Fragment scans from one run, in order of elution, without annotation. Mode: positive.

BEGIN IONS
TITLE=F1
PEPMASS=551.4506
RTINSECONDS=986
505.2200 999
271.1412 852
531.4457 823
533.2578 727
534.4070 725
465.1577 654
393.2286 609
298.3359 564
395.0790 537
375.2943 497
532.3085 484
535.1624 472
466.1842 438
315.2307 415
283.1462 396
452.2420 391
404.1782 384
549.4056 365
261.1823 357
477.1329 347
345.1790 335
520.3563 323
287.1031 301
405.1687 299
418.1729 299
394.2968 297
463.1155 290
536.7418 287
295.2703 284
499.4393 280
299.2628 271
342.2408 269
501.4969 267
297.1458 261
377.2094 258
409.1155 257
END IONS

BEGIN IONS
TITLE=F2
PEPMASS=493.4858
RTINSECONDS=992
381.2221 999
382.2281 195
269.0520 130
383.2655 29
474.2758 13
END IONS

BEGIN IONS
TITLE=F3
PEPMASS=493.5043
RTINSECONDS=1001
381.2258 999
382.1664 134
269.1519 112
476.4419 94
477.3189 83
475.5625 67
474.5092 58
446.0304 55
279.1619 53
443.5340 46
382.3371 41
383.2601 41
287.1212 39
449.1483 37
243.1355 32
366.2180 32
421.2077 31
234.9845 31
446.3820 30
306.1652 30
320.2896 30
436.3903 29
441.3890 27
387.2365 27
419.1761 26
270.0646 26
205.2419 25
299.2619 25
435.7654 25
379.1321 25
285.1923 23
313.1595 23
407.2462 23
409.1472 23
318.3188 22
434.3807 21
END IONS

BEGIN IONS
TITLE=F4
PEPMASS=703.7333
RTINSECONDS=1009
419.1816 999
569.3047 781
432.3666 296
380.2347 279
644.5022 267
565.0531 260
339.1600 242
686.6068 225
559.4227 216
635.3764 193
341.2223 186
340.3506 186
570.4404 180
570.1288 177
701.3367 168
685.3237 158
477.1822 154
537.6157 154
701.5477 148
393.1781 147
687.2704 140
667.2988 135
436.1781 132
672.3674 132
635.7149 131
369.2405 120
634.7406 120
530.2405 119
682.9285 116
574.1360 113
575.4280 111
382.3657 110
645.5071 108
313.2189 108
451.3345 107
574.6163 106
END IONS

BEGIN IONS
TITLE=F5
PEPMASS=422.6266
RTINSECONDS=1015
336.2762 999
337.2552 317
134.0971 136
350.2493 110
322.2030 92
148.0744 86
351.3005 50
323.2265 47
296.2033 44
338.2441 43
195.1149 25
162.0688 25
377.0840 24
239.0056 21
365.2199 17
364.3173 16
120.0335 12
176.0765 10
END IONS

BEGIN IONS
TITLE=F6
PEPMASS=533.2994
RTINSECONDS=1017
531.3208 999
195.0482 692
251.0465 340
349.1588 308
515.3538 283
514.3950 229
361.1398 156
339.2082 152
516.3484 150
517.3719 147
196.1056 131
339.4008 104
350.1635 104
448.4987 101
485.3052 91
487.1576 91
513.6820 89
189.1467 81
513.3718 75
405.1942 74
215.9947 72
252.1371 69
488.4309 68
327.3983 67
483.4851 66
176.9624 65
416.1470 65
443.4757 65
475.2353 62
481.4334 62
464.1624 60
286.3032 60
378.2878 59
420.2578 58
486.3697 56
393.3032 52
END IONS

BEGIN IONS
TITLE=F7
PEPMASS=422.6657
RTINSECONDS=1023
336.2251 999
337.2608 280
350.2482 134
148.0903 119
322.2559 108
134.1095 103
351.3280 84
195.0545 54
338.1593 53
323.2216 39
365.2168 33
364.3082 32
296.2350 28
149.1540 27
377.2424 26
162.0716 23
378.2577 23
120.0822 21
352.2674 21
177.0542 15
242.1115 14
170.1972 14
135.0396 13
366.2686 11
END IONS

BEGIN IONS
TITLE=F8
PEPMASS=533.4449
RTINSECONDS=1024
195.0408 999
531.3620 768
250.9959 327
515.2349 246
339.1691 240
361.2946 208
252.0435 201
362.2722 197
350.0850 181
467.2090 174
516.3904 172
513.2912 129
251.1362 126
432.1944 116
247.2461 107
514.3697 104
420.3075 102
485.5591 98
309.2307 96
305.2094 94
196.9912 92
509.2725 87
177.1799 86
301.9905 86
169.0090 82
196.0149 81
331.1821 80
366.2708 76
418.2975 76
364.3293 75
278.2531 72
488.2736 68
453.0569 67
349.1277 65
469.2720 65
273.1143 64
END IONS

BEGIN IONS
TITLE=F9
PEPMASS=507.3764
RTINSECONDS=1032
268.2895 999
349.0968 309
269.2433 240
299.1222 219
350.2003 196
490.3472 106
455.4560 95
381.1196 89
251.1013 84
351.1150 64
246.1651 59
463.1606 52
488.4418 50
281.3035 49
447.2440 47
489.4189 44
415.0998 42
422.1479 41
422.5119 39
421.1206 39
256.2112 38
300.1584 37
457.4626 37
505.2465 36
280.1047 36
487.4561 36
192.9489 35
381.3139 34
243.0428 34
239.1489 33
226.2038 33
329.2869 32
270.3084 31
420.3347 31
437.4173 31
313.1912 29
END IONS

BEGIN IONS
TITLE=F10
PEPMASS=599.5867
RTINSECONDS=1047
347.0584 999
580.4349 673
582.4704 586
583.3944 583
553.2629 457
532.0219 456
483.3327 409
415.1867 370
530.3619 336
437.3436 323
517.5378 321
539.3920 282
360.7097 266
519.3527 266
286.0535 245
459.3031 232
568.1978 228
503.2094 227
513.3030 217
337.0845 214
543.3282 212
500.5682 208
581.5710 198
177.0825 192
348.1704 190
447.7626 189
489.2773 187
329.2699 184
393.1140 184
591.7466 183
554.2670 182
568.4566 181
581.3409 181
567.3540 179
345.2681 179
457.3033 179
END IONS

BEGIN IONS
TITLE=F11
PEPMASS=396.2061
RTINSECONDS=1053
134.0801 999
340.3123 956
311.1254 782
323.2473 758
377.2552 604
394.3006 405
349.1796 343
322.2867 219
341.3264 208
324.1855 207
283.0361 197
348.2060 195
326.9882 180
284.2242 180
376.9506 171
269.1762 161
378.2582 159
359.2465 116
252.0505 113
251.1340 111
187.0965 106
310.0171 95
279.1735 95
200.0715 94
351.3597 87
135.1796 84
138.0898 80
376.1378 79
374.9409 79
307.3688 77
325.1487 75
128.8656 74
267.1430 74
293.2132 73
310.2566 73
241.1633 71
END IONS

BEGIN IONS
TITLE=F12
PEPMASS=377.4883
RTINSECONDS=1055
293.1626 999
251.1402 373
253.1748 269
307.1691 208
294.1540 203
283.1957 197
297.2197 157
252.1243 135
183.1375 122
227.1778 97
213.1375 95
279.2217 92
197.1369 91
254.1578 86
269.1772 80
237.1156 72
199.0835 69
265.1942 69
209.0874 68
311.2078 64
157.1191 62
321.2511 59
223.0945 58
195.0936 57
308.2224 54
225.1449 51
335.1752 51
185.1412 50
171.0619 45
211.1502 45
155.0849 41
159.1016 41
241.1853 39
281.1927 38
239.1205 38
298.1989 37
END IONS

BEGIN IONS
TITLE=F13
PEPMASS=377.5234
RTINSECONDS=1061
293.1625 999
251.1191 387
294.1647 209
307.2017 185
253.1335 161
183.0941 123
269.1544 112
283.1865 106
297.2460 97
311.1212 95
252.1597 91
227.1439 87
195.0808 86
211.1540 77
335.2736 74
308.2111 68
254.1846 66
213.1105 65
225.1397 65
279.1745 64
199.0823 62
237.1388 56
157.0898 56
295.2148 54
321.1749 52
197.0547 52
187.1361 46
209.0697 45
171.0520 44
159.1185 43
241.1951 42
309.1737 39
185.1413 39
255.1233 39
281.1327 37
223.1970 37
END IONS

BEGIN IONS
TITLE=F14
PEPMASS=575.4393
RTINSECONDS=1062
529.3027 999
447.2284 780
393.1769 767
559.3049 738
377.1858 675
405.1673 616
291.1169 548
556.3060 464
530.3014 460
283.2070 452
573.6372 441
507.3281 365
555.3483 354
557.3494 351
289.0582 323
249.1456 306
527.3830 299
219.2091 290
531.1992 285
427.4149 276
542.2214 266
265.1996 261
185.1992 256
558.4651 249
323.1321 248
329.1484 247
516.4511 242
517.3936 241
490.8669 238
528.2380 230
513.3341 228
233.0898 225
555.6364 224
269.2930 217
491.9190 215
424.0926 213
END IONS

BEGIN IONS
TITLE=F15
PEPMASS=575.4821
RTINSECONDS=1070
557.2436 999
265.2195 903
447.2833 840
405.1731 819
532.7898 810
530.8096 681
291.0820 667
559.2819 666
555.2896 662
488.6873 661
573.4071 623
519.3243 609
533.2495 552
195.0658 533
557.4823 531
339.0710 530
549.1924 515
560.3578 484
530.0726 475
555.7498 454
534.6470 450
560.7040 436
231.0654 429
406.7089 420
548.7103 399
527.5052 384
450.5532 380
521.6772 378
528.7772 375
547.9628 370
383.1850 360
319.2535 352
572.9281 346
219.2077 345
182.9288 343
417.3469 341
END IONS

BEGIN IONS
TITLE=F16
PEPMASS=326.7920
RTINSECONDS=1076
186.2018 999
187.1552 148
301.7448 124
232.8850 74
189.0765 71
265.1003 67
302.0076 64
323.2989 64
302.7994 59
285.0376 51
305.1415 48
304.3557 47
212.9436 45
299.7406 45
273.0638 44
246.1057 41
267.0504 41
195.8969 39
247.0779 38
303.9975 37
161.1216 36
302.2433 34
292.2094 33
225.0351 33
278.0218 30
260.0218 30
244.0475 30
END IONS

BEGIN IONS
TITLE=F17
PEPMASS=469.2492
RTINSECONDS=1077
339.1564 999
337.1391 529
335.1724 349
299.2125 332
426.2076 282
328.1890 271
300.1960 268
341.0584 250
399.2480 250
427.2326 234
420.2614 213
300.7521 203
327.1759 199
299.6819 198
434.2791 195
392.2373 186
447.7902 169
433.7828 168
435.3064 159
441.2429 157
391.1942 149
329.1837 149
397.2250 147
379.1582 147
378.1902 143
338.0927 142
434.7711 140
440.2456 136
413.2920 134
328.7137 132
412.2326 131
414.8661 129
340.1487 128
291.1002 125
301.1575 124
333.1428 120
END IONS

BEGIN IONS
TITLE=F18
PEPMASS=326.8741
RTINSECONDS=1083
186.2242 999
301.7835 185
317.2189 131
187.1960 119
233.0799 81
307.0672 62
276.1979 60
303.2820 60
263.1624 56
236.0222 50
249.0712 50
319.2114 50
196.8753 47
109.0867 46
197.1178 46
184.1629 41
184.8876 39
175.0218 39
199.0700 37
305.8491 36
291.0822 35
215.9908 35
279.0953 35
300.1171 35
END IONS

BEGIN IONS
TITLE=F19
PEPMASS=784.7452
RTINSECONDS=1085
698.7369 999
736.4294 950
762.4889 783
760.5041 780
764.7179 752
772.7289 748
780.8032 726
765.3550 694
782.7667 687
735.8088 666
761.3284 662
737.5901 639
735.5654 576
680.5553 567
767.4274 557
635.9161 541
737.3224 523
674.8970 514
712.8578 511
639.5215 500
783.2446 500
775.0541 495
759.2930 488
781.2408 484
739.4956 483
527.3170 464
706.9286 460
738.5203 450
504.4725 448
709.5532 441
751.6786 433
704.5532 425
702.4992 423
671.3359 420
493.2554 411
775.3710 410
END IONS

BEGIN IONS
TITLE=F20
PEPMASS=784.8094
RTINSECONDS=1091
739.4805 999
765.1753 711
523.4182 443
761.2004 443
753.4063 387
751.8616 380
782.7028 374
764.3260 357
742.2090 350
741.1791 344
503.3828 340
772.7787 304
370.6827 303
765.5271 287
705.2142 263
758.9169 259
765.7795 258
473.2093 256
770.6154 245
723.4799 237
443.1754 233
755.1663 232
685.3959 229
766.3362 224
775.3985 224
504.3994 219
772.4689 212
529.3044 211
657.0535 205
605.5861 202
767.1779 183
524.3737 181
729.0839 180
774.9922 180
748.6716 178
773.9441 177
END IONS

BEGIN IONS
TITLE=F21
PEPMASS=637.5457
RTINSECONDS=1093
618.3083 999
635.4898 815
620.6080 737
626.7188 693
590.9721 559
619.6423 545
615.1717 508
597.2053 507
618.9455 497
550.5534 477
357.3788 466
629.6119 462
301.2106 454
303.2558 436
537.2360 432
602.9896 432
592.6537 427
565.1155 417
579.4894 415
437.7188 401
627.0063 388
595.0688 386
621.0590 350
628.6893 347
319.0533 328
381.2692 326
557.0770 324
587.9593 320
571.2721 317
574.1518 312
553.9905 300
359.1020 290
590.1786 282
507.8920 280
600.7298 269
603.4921 265
END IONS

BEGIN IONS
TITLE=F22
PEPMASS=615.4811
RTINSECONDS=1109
597.3856 999
567.7186 583
523.4897 480
598.3065 474
570.1204 439
596.8136 385
553.8286 371
581.2806 357
598.5152 326
596.3699 321
554.6626 302
598.0175 300
568.6521 286
332.0496 262
534.0541 261
591.4432 261
518.3319 260
608.7535 246
595.8917 234
594.0536 234
574.9653 233
595.4895 232
569.6124 230
510.8275 217
462.0844 209
594.2657 208
417.4055 203
516.5850 197
513.4294 193
273.1288 193
540.4601 184
592.9883 184
572.0107 181
593.3416 181
553.2100 181
345.1157 180
END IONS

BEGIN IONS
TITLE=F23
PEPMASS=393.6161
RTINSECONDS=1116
268.1469 999
267.1130 560
269.1578 361
377.2561 296
322.2272 266
251.1105 262
134.1675 237
376.3169 228
334.0959 213
375.1935 209
349.8288 183
335.1430 168
270.2402 152
331.1233 149
291.1783 148
369.2922 137
195.1150 130
344.8122 129
149.0071 112
227.1978 111
237.1401 108
378.2379 107
310.1153 107
240.1366 106
381.9518 104
347.8174 102
250.1432 98
266.0910 96
149.8774 92
371.6541 89
293.0217 88
367.9350 87
323.2319 86
249.1055 80
352.1503 80
374.0282 78
END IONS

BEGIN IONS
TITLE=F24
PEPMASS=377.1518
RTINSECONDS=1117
251.1482 999
332.8880 437
333.8582 326
252.1811 294
253.1962 263
293.1631 262
157.0760 228
197.1119 186
357.1706 171
356.8719 145
249.1448 142
353.7721 135
171.0309 130
159.0603 129
199.1668 112
361.2515 111
334.7430 106
359.8971 101
291.1820 99
247.1720 96
348.8735 95
315.8544 95
294.0843 93
283.3377 92
198.0285 91
211.1026 88
223.0486 84
250.0021 82
270.8928 81
363.4276 80
336.7728 74
268.9056 73
307.0893 72
END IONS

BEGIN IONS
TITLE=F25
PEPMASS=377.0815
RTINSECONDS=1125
251.1397 999
332.8309 515
157.1074 414
223.0708 407
197.0808 378
252.1225 335
171.1051 305
253.1895 297
332.0545 255
353.9246 240
297.1705 229
340.0460 220
142.0445 215
283.3398 212
210.8933 210
159.0235 201
279.2083 201
305.2936 198
293.2032 195
358.7979 194
336.2000 192
249.1344 182
213.1176 180
361.0089 154
307.1278 148
329.7793 147
317.0689 145
333.9114 139
210.1937 138
334.7339 135
216.0564 135
225.0789 128
209.0327 126
294.1463 126
END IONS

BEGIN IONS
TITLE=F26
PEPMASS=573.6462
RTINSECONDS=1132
527.7308 999
513.7133 944
525.7833 238
511.7401 225
514.6822 168
528.7662 162
533.6018 149
532.9969 140
533.2284 116
533.9899 110
532.5177 106
526.8138 100
532.0531 96
534.3545 81
528.4053 79
514.2468 74
539.4683 71
512.7979 70
534.5846 68
526.1777 63
509.2124 58
499.6975 56
531.4028 55
527.0660 51
534.8370 51
512.2743 50
538.2182 47
515.1139 47
547.4700 45
539.1931 44
535.4286 44
500.1917 43
528.0870 41
505.5276 40
536.7004 40
537.9775 38
END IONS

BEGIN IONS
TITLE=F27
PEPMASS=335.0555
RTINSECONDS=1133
235.9571 999
234.9216 577
330.0209 404
255.9602 399
238.0273 387
316.0696 370
211.9897 366
236.9497 361
197.9577 360
316.9220 351
278.0057 338
258.0654 310
256.8109 269
315.1896 260
271.9484 252
310.1120 241
314.0084 241
252.0301 240
292.7505 220
256.9840 220
305.9266 220
259.0632 219
312.0735 216
287.9588 210
292.1327 209
296.9438 208
289.9563 207
209.8078 198
254.0103 193
255.2981 193
268.9015 192
276.0410 180
240.2756 175
305.3366 174
151.0508 165
288.9177 161
END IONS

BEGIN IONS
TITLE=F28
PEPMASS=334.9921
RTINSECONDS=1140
236.0229 999
236.8815 326
234.8854 275
253.9215 263
331.0672 250
209.9608 247
224.0311 229
315.1603 220
292.8399 190
238.0093 182
315.9702 178
288.9985 165
320.2988 160
251.9660 157
291.8883 154
240.0777 147
270.8270 144
255.9495 143
326.0386 140
271.9648 133
317.0109 133
264.0306 133
260.0799 128
330.1431 126
252.9143 121
197.8759 121
328.0379 120
332.2374 116
306.0851 115
311.0162 114
301.9290 111
276.8277 111
258.0766 107
268.0063 105
332.8681 104
290.0217 98
END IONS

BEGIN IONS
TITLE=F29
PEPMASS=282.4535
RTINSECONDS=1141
247.2580 999
265.2599 857
221.9503 460
111.0608 290
253.9402 282
280.7337 268
248.1740 243
205.1655 235
254.9042 217
266.1971 216
184.0951 200
260.7384 169
149.1478 167
191.1137 151
125.0962 149
263.1598 147
109.0473 146
245.1286 142
135.1460 140
264.2136 139
268.0132 137
263.9199 132
221.0037 132
202.0273 130
137.1753 128
141.0574 124
278.2109 122
241.3011 113
239.8903 110
241.8069 102
151.0055 98
177.0784 98
267.7405 94
261.0211 89
248.7462 83
224.0988 82
END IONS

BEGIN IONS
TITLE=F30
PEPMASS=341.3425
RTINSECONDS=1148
285.1681 999
109.1197 676
321.2247 468
111.1124 350
294.8934 324
320.7862 324
135.0648 289
286.1977 287
318.1443 275
181.0532 272
123.1032 261
127.0842 260
242.2093 248
295.7095 225
165.1094 223
149.0847 220
186.8968 213
249.1758 203
215.2142 201
314.3358 199
323.8677 199
333.3029 191
116.9668 184
269.1442 180
110.1206 153
322.2516 146
137.1172 143
170.2093 140
295.3367 133
231.1633 131
283.2071 130
282.2733 124
319.0168 123
243.1781 119
125.1563 115
139.0801 114
END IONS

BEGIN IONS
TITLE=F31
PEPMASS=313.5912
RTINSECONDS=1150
109.0804 999
257.2086 725
123.0803 531
103.1224 474
137.1382 402
125.1265 288
297.9882 253
294.8248 248
151.1066 197
286.1571 170
289.7451 156
239.2414 151
145.0386 135
252.1470 133
295.7722 126
309.8922 126
269.7094 121
271.0223 119
231.9294 116
266.9605 116
167.0833 112
207.2401 110
161.9591 102
239.0405 101
225.1470 98
287.0844 97
277.8030 94
230.9908 92
266.1788 86
293.7342 83
284.8345 82
173.1144 81
END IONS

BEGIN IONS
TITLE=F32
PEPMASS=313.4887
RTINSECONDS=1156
109.1126 999
257.1072 523
289.7230 505
137.0427 360
151.1920 273
123.1458 245
292.6786 226
296.3650 223
253.9221 209
295.1621 197
185.0842 191
290.9916 182
221.0937 181
239.1985 171
294.0218 165
270.8269 163
279.1467 155
131.1248 154
248.9969 152
290.0609 151
220.1791 149
117.9594 148
238.2090 147
258.1824 137
272.7718 130
238.8838 128
296.0750 128
303.1805 119
285.1792 117
145.1293 113
267.3030 108
267.9598 98
308.8656 94
271.0568 89
284.8033 89
194.9908 87
END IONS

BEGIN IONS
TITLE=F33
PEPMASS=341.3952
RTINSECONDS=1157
285.2974 999
249.1417 492
108.9973 489
295.8042 412
309.1168 375
123.0083 360
209.0774 286
247.2119 283
304.0541 283
215.1858 281
135.0075 267
318.2439 257
294.8533 241
165.0875 233
229.2701 228
193.1647 218
281.0049 195
324.7113 195
136.1461 188
248.2408 180
110.8965 176
281.9778 169
195.1154 169
275.8345 165
199.0529 163
268.1154 162
267.2870 161
294.0533 153
286.2094 151
121.0088 149
336.9518 148
285.7143 146
137.0277 144
111.1463 144
324.9006 143
251.0530 143
END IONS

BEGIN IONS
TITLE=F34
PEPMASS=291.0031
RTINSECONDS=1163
273.1080 999
194.9361 317
231.1081 233
123.0107 208
192.9583 201
265.8225 201
168.9744 189
204.9349 188
207.8654 124
266.7845 113
264.7126 108
188.9906 106
256.1780 103
245.1781 86
251.7401 84
249.0830 73
151.0842 71
193.9901 71
236.9901 66
268.8250 64
213.1260 63
214.9905 61
181.0249 59
228.9984 58
275.8657 54
199.0844 46
199.9281 44
268.0866 40
148.1152 39
253.1465 37
145.0525 34
270.9818 28
247.9267 22
261.8957 20
END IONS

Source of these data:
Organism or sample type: Fungi
Mass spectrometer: amaZon X
Preparation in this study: Crude extracts of fungal strains in pure culture analysed by UPLC-ESI-MS/MS on an amaZon X ion trap.
Method: UPLC-ESI-MS/MS, amaZon X
Setting: root endosphere isolate
Material: crude extract of pure fungal culture
Project: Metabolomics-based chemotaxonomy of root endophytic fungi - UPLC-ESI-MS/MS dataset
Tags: Endophytes, Fungi
